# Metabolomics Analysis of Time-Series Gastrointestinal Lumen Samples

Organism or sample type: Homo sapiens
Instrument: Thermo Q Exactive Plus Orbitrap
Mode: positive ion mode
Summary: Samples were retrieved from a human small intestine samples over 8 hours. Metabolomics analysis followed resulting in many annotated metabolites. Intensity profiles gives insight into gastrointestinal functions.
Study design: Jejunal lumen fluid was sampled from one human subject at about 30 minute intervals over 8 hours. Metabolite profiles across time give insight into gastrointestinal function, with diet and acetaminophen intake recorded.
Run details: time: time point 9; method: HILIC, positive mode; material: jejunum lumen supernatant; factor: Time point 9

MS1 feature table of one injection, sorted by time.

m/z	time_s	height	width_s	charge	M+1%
424.343	203	2.9e5	5	-	-
191.071	203	1.9e5	6	-	-
88.112	203	8.3e5	4	-	-
102.128	205	1.3e6	9	-	-
364.192	205	4.5e5	4	-	-
124.087	205	4.2e5	118	-	-
80.050	205	2.1e5	2	-	-
230.103	205	4.6e5	7	-	-
307.167	205	2.8e5	5	1	32
570.311	205	4.3e5	8	1	33
77.039	205	1.5e6	2	1	7
74.097	206	1.7e6	2	-	-
60.045	206	7.6e5	3	-	-
404.366	206	6.2e5	6	1	15
400.343	206	2.5e5	5	-	-
214.146	207	4.6e5	2	-	-
86.060	207	2.3e5	6	-	-
72.081	207	1.9e5	9	-	-
224.092	208	2.2e5	8	-	-
61.040	208	1.2e6	2	-	-
123.100	208	8.8e5	3	-	-
88.112	208	8.5e5	3	-	-
74.097	208	1.7e6	4	-	-
84.064	209	3.4e5	10	-	-
398.328	209	2.2e5	7	1	30
61.040	209	1.1e6	3	-	-
60.045	209	7.9e5	4	-	-
88.112	210	8.3e5	2	-	-
74.097	210	1.8e6	1	-	-
319.130	210	3.1e5	8	-	-
282.119	211	1.2e6	6	-	-
431.393	211	1.2e6	5	1	27
214.148	211	6.1e5	4	-	-
310.151	211	4.6e5	6	1	17
287.075	211	4.6e5	6	1	12
77.039	212	1.5e6	4	-	-
74.097	213	1.7e6	7	-	-
102.128	213	1.3e6	5	-	-
61.040	213	9.9e5	17	-	-
296.135	213	6.1e5	7	-	-
426.359	213	5.4e5	5	1	29
214.145	213	4.2e5	2	-	-
214.030	213	3.9e5	2	-	-
324.166	213	3.0e5	7	-	-
164.108	213	3.8e5	9	-	-
301.090	213	2.8e5	7	-	-
60.045	214	8.0e5	4	-	-
77.039	215	1.3e6	2	-	-
212.104	215	5.9e5	6	-	-
226.119	215	4.2e5	7	-	-
60.045	216	7.2e5	4	-	-
534.347	216	4.4e5	12	1	28
195.077	216	2.3e5	6	-	-
342.265	217	3.2e5	5	-	-
282.172	217	4.5e5	4	1	27
77.039	218	1.5e6	5	1	7
220.118	218	7.3e5	6	1	10
245.096	218	2.6e5	7	1	14
105.045	218	2.0e5	28	-	-
88.112	220	8.3e5	3	-	-
358.296	220	5.6e5	6	1	25
102.128	220	1.5e6	5	-	-
74.097	220	1.7e6	4	-	-
403.362	220	1.5e6	6	1	23
88.112	220	8.5e5	2	-	-
465.333	220	3.2e5	12	-	-
120.081	221	1.9e5	6	-	-
135.102	222	8.1e5	39	-	-
370.296	222	6.5e5	6	1	25
214.031	222	5.3e5	6	-	-
330.171	222	2.0e5	4	-	-
245.150	223	2.6e5	8	-	-
60.045	223	8.0e5	9	-	-
214.034	224	6.6e5	8	1	12
77.039	224	1.8e6	6	-	-
74.097	224	1.8e6	4	-	-
290.208	224	1.9e5	9	-	-
88.112	224	9.0e5	3	-	-
214.150	224	4.6e5	4	1	9
150.092	225	1.4e6	2	-	-
150.092	227	2.1e6	4	-	-
139.051	227	4.1e5	2	-	-
198.177	227	2.5e5	9	-	-
92.037	227	2.7e5	3	-	-
273.254	227	1.9e5	42	-	-
74.097	228	1.6e6	2	-	-
77.039	228	1.3e6	5	-	-
114.092	228	4.3e5	77	-	-
342.265	228	2.1e5	7	-	-
214.147	228	6.5e5	5	1	9
214.071	228	3.3e5	11	-	-
139.051	229	6.7e5	4	1	6
207.139	229	2.2e5	13	-	-
470.289	229	1.8e6	17	-	-
214.036	229	3.9e5	3	-	-
111.092	229	3.1e5	15	-	-
142.004	229	2.2e5	4	-	-
74.097	230	1.7e6	2	-	-
60.045	230	8.8e5	5	-	-
368.280	230	1.9e5	6	-	-
178.123	230	6.5e5	8	1	14
214.151	231	4.3e5	4	1	12
491.256	232	2.6e5	4	1	11
471.292	233	5.4e5	17	-	-
88.112	233	8.7e5	2	-	-
246.136	233	7.6e5	5	1	13
101.079	233	6.4e5	23	-	-
358.296	233	3.6e5	6	-	-
245.187	233	2.2e5	4	-	-
188.108	233	1.4e6	7	1	12
214.033	233	6.6e5	7	-	-
214.144	233	3.8e5	3	-	-
72.081	233	2.2e5	47	-	-
166.123	234	6.8e5	8	-	-
77.039	234	1.6e6	8	1	9
214.148	234	5.6e5	8	-	-
112.074	234	2.1e5	13	-	-
895.606	234	2.1e5	6	1	50
479.350	234	2.1e5	9	1	45
375.331	234	1.9e6	5	1	22
370.296	234	4.9e5	6	1	22
92.037	236	2.8e5	6	-	-
60.045	236	7.9e5	4	-	-
102.128	237	1.7e6	4	-	-
214.145	237	4.6e5	3	-	-
88.112	238	8.6e5	4	-	-
61.040	238	7.6e5	24	-	-
214.030	238	5.4e5	4	-	-
227.103	238	3.7e5	6	-	-
214.035	239	4.9e5	4	-	-
108.081	239	9.5e5	3	-	-
88.112	239	8.4e5	2	1	10
74.097	240	1.8e6	3	-	-
245.187	240	1.9e5	5	-	-
108.081	240	1.3e6	1	1	9
77.039	240	1.7e6	9	1	8
102.128	240	1.5e6	4	-	-
60.045	241	8.4e5	5	-	-
214.145	241	5.4e5	1	-	-
108.081	241	1.1e6	3	1	10
74.097	241	1.7e6	3	-	-
214.150	241	4.8e5	1	-	-
484.364	242	3.1e5	22	-	-
214.151	243	4.3e5	2	-	-
283.130	243	4.1e5	6	1	18
356.280	243	2.1e5	6	-	-
102.128	244	1.5e6	4	-	-
238.072	244	7.7e5	7	1	15
432.389	244	2.6e5	63	-	-
74.097	244	1.6e6	2	1	7
60.045	244	9.2e5	2	-	-
101.079	244	6.1e5	12	-	-
214.145	244	4.4e5	2	-	-
88.112	245	9.3e5	5	-	-
222.077	245	3.6e5	8	-	-
74.097	246	1.7e6	2	-	-
163.133	246	1.1e6	49	-	-
214.150	247	4.2e5	3	-	-
88.112	247	9.5e5	2	-	-
74.097	247	1.6e6	2	-	-
431.385	247	7.6e5	77	-	-
108.081	247	6.0e5	3	-	-
240.098	247	3.5e5	10	-	-
214.144	248	3.3e5	2	-	-
174.092	248	2.9e5	7	-	-
218.118	248	2.7e5	8	-	-
108.081	249	1.1e6	1	-	-
198.177	249	2.1e5	2	-	-
60.045	249	8.1e5	6	-	-
88.112	249	9.9e5	4	-	-
101.079	250	5.7e5	5	-	-
79.021	250	2.4e5	94	-	-
74.097	250	1.7e6	4	-	-
214.035	250	5.1e5	5	-	-
302.123	251	2.0e5	11	-	-
102.128	251	1.3e6	5	-	-
180.102	251	2.0e5	11	-	-
358.129	251	2.0e5	10	-	-
136.062	253	4.3e5	7	-	-
118.123	253	2.3e5	8	-	-
301.119	253	1.1e6	12	-	-
60.045	254	8.6e5	3	-	-
92.037	254	3.3e5	6	-	-
214.149	254	6.3e5	2	-	-
342.265	254	3.9e5	14	1	20
135.102	255	8.5e5	16	1	8
77.039	255	1.6e6	8	-	-
60.045	255	7.6e5	1	-	-
214.032	255	6.4e5	14	-	-
108.081	255	1.8e6	4	-	-
60.045	256	8.8e5	2	-	-
123.100	256	8.2e5	36	-	-
74.097	256	1.6e6	6	-	-
88.112	256	9.5e5	2	-	-
84.064	256	3.3e5	44	-	-
142.004	256	1.9e5	29	-	-
101.079	257	6.1e5	3	-	-
89.060	257	2.5e5	82	-	-
214.030	257	4.4e5	3	-	-
102.128	258	1.5e6	7	-	-
239.118	258	3.0e5	11	-	-
74.097	258	1.7e6	5	-	-
152.107	258	3.6e5	9	-	-
101.079	259	5.7e5	6	-	-
242.049	259	2.6e5	9	-	-
61.040	260	6.6e5	2	-	-
77.039	260	1.7e6	5	-	-
214.036	260	4.2e5	5	-	-
60.045	260	8.3e5	5	1	4
287.107	260	2.8e5	9	-	-
88.112	261	1.1e6	9	-	-
163.133	261	1.1e6	20	-	-
239.149	261	2.0e5	26	-	-
89.060	261	1.9e5	32	-	-
102.128	262	1.5e6	3	-	-
406.187	262	2.7e5	7	-	-
196.155	262	2.3e5	37	-	-
95.049	262	3.9e5	27	-	-
102.128	262	1.5e6	2	-	-
77.039	263	1.6e6	8	1	8
61.040	263	6.6e5	29	-	-
412.307	263	2.2e5	5	1	18
89.079	263	1.9e5	67	-	-
60.045	263	7.4e5	2	-	-
123.100	263	7.2e5	2	-	-
135.102	264	6.7e5	8	-	-
102.128	264	1.6e6	5	-	-
144.983	265	1.3e6	66	-	-
240.124	265	4.7e5	6	-	-
234.086	265	2.1e5	4	-	-
214.152	265	2.1e5	3	-	-
212.104	266	1.2e6	5	1	9
302.233	266	1.1e6	8	1	20
214.145	266	4.2e5	4	-	-
206.118	266	3.4e5	7	-	-
236.062	266	2.3e5	8	-	-
484.310	267	6.1e5	5	1	30
230.141	267	3.1e5	40	-	-
506.292	268	2.9e5	4	1	33
303.135	268	2.0e5	9	1	13
466.300	268	1.3e6	5	1	35
501.337	268	9.8e5	5	1	29
529.368	268	4.5e5	5	1	37
237.070	269	2.3e6	6	1	12
80.134	269	7.4e5	4	-	-
197.067	269	6.8e5	3	1	6
214.036	269	3.6e5	3	-	-
137.071	269	2.2e5	48	-	-
102.128	270	1.6e6	3	-	-
170.060	270	3.3e5	5	-	-
245.093	270	5.8e5	6	-	-
86.060	271	2.1e5	5	-	-
218.104	272	3.5e5	9	1	20
472.305	272	1.3e6	7	1	27
176.071	272	8.7e5	8	1	12
214.033	272	5.4e5	6	1	6
214.144	272	4.5e5	3	-	-
192.103	272	3.7e5	7	-	-
88.112	273	1.1e6	2	-	-
227.067	273	4.6e5	4	1	17
144.983	273	1.5e6	10	-	-
151.062	273	1.5e6	5	1	7
283.105	273	1.2e6	5	1	12
386.291	273	1.1e6	8	1	19
314.233	273	5.0e5	7	1	17
454.348	274	1.9e5	9	-	-
88.112	274	1.1e6	5	-	-
414.301	275	2.0e6	7	1	28
214.146	275	5.2e5	3	-	-
197.168	275	2.5e5	2	-	-
453.345	275	5.7e5	11	-	-
253.120	275	1.9e5	8	-	-
138.092	276	7.2e5	18	1	11
494.349	276	4.5e5	5	1	23
450.323	277	2.3e5	4	-	-
539.407	277	1.9e5	6	1	18
358.260	277	2.3e6	6	1	19
466.300	277	1.1e6	3	1	25
501.337	277	9.8e5	3	1	27
184.064	277	7.8e5	5	-	-
484.311	277	5.4e5	3	1	27
194.118	277	4.4e5	8	-	-
529.369	277	4.3e5	3	1	29
198.177	277	2.6e5	11	-	-
463.224	277	2.0e5	2	-	-
226.119	278	1.0e6	4	1	11
506.292	278	2.3e5	3	1	45
125.071	278	1.9e5	46	-	-
214.035	278	4.8e5	7	-	-
356.244	278	2.6e5	6	1	15
300.218	279	3.6e5	6	-	-
69.045	280	1.1e6	1	-	-
251.049	280	7.3e5	10	1	14
214.147	280	6.3e5	25	-	-
206.052	281	2.2e6	11	-	-
252.117	281	5.7e5	8	-	-
484.365	281	4.7e5	18	-	-
333.117	281	3.0e5	5	-	-
214.068	281	2.4e5	3	-	-
205.044	281	8.1e5	11	-	-
132.068	282	2.7e5	5	-	-
208.058	282	2.4e5	5	-	-
180.102	282	1.9e5	15	-	-
270.128	283	9.7e5	9	1	13
111.056	283	2.0e5	21	-	-
377.172	283	1.9e5	3	-	-
144.983	283	2.0e6	8	-	-
329.176	283	2.9e5	7	-	-
312.218	283	2.0e5	5	-	-
438.229	284	2.3e6	3	1	31
328.119	284	1.4e6	4	1	18
88.112	284	1.2e6	3	-	-
166.087	284	6.9e5	8	1	13
223.054	284	6.3e5	10	-	-
319.101	284	4.5e5	4	1	11
342.177	284	2.8e5	4	-	-
92.037	284	2.6e5	8	-	-
287.075	284	3.0e5	4	-	-
147.044	284	2.5e5	5	-	-
330.171	284	2.1e5	5	-	-
77.039	284	1.8e6	15	-	-
214.147	284	6.6e5	8	-	-
279.135	284	3.6e5	5	-	-
72.081	284	2.2e5	32	-	-
223.989	284	1.9e5	49	-	-
124.087	285	4.7e5	45	-	-
324.193	285	3.6e5	5	-	-
508.282	285	2.5e5	2	-	-
103.956	285	2.4e5	16	-	-
227.103	285	7.5e5	4	1	16
333.157	285	2.8e5	5	-	-
111.092	287	3.7e5	43	-	-
130.159	287	2.5e5	25	-	-
93.058	287	1.8e5	4	-	-
150.092	288	7.7e5	10	-	-
84.064	288	3.4e5	32	-	-
142.004	288	1.9e5	16	-	-
102.128	288	2.1e6	22	1	7
88.112	288	1.4e6	6	-	-
274.275	288	5.2e5	23	1	27
60.064	288	3.0e5	14	-	-
585.272	288	2.5e5	3	-	-
358.260	289	1.1e6	5	1	18
347.125	289	4.4e5	3	-	-
214.032	289	6.4e5	11	-	-
463.224	289	5.5e5	3	1	38
121.967	289	2.1e5	15	-	-
286.275	290	9.7e5	2	1	19
310.202	290	3.4e5	5	-	-
268.264	290	2.3e5	2	-	-
257.114	290	4.9e5	4	-	-
497.387	290	4.5e5	5	-	-
178.123	290	3.1e5	4	-	-
246.136	290	3.8e5	2	-	-
656.374	290	2.9e5	4	-	-
481.365	291	4.4e5	8	1	33
84.081	292	6.6e5	15	-	-
157.102	292	2.5e5	3	-	-
93.070	292	6.9e5	4	-	-
103.054	292	2.8e5	5	-	-
121.101	292	2.6e5	4	-	-
494.360	293	9.7e5	12	1	26
131.086	293	6.6e5	4	-	-
129.070	293	5.6e5	5	-	-
107.086	293	5.1e5	4	-	-
340.272	293	4.9e5	5	-	-
116.837	293	4.4e5	4	-	-
147.117	293	4.1e5	4	-	-
81.070	293	3.7e5	4	-	-
158.082	293	2.9e5	5	-	-
142.078	293	2.6e5	3	-	-
433.479	293	2.5e5	6	-	-
105.070	293	2.3e6	4	1	9
103.573	293	2.2e6	4	-	-
108.078	293	2.1e6	4	-	-
77.039	293	1.8e6	2	-	-
108.326	293	1.0e6	4	-	-
145.102	293	1.0e6	4	-	-
201.164	293	8.3e5	4	-	-
450.141	293	7.8e5	3	-	-
103.824	293	6.8e5	4	-	-
116.835	293	6.7e5	5	-	-
95.049	293	6.1e5	42	-	-
451.289	293	5.6e5	3	-	-
133.101	293	5.5e5	4	-	-
321.258	293	4.6e5	4	-	-
103.826	293	3.8e5	5	-	-
95.086	293	3.5e5	6	-	-
155.086	293	3.4e5	3	-	-
881.627	293	2.2e5	4	-	-
161.133	293	2.2e5	5	-	-
177.128	293	2.0e5	5	-	-
127.092	293	1.9e5	4	-	-
99.958	293	1.9e5	10	-	-
159.117	294	5.9e5	3	-	-
493.364	294	3.0e5	3	-	-
429.842	294	2.1e5	2	-	-
434.802	294	2.1e5	5	-	-
339.269	294	1.9e6	4	-	-
103.575	294	1.3e6	4	-	-
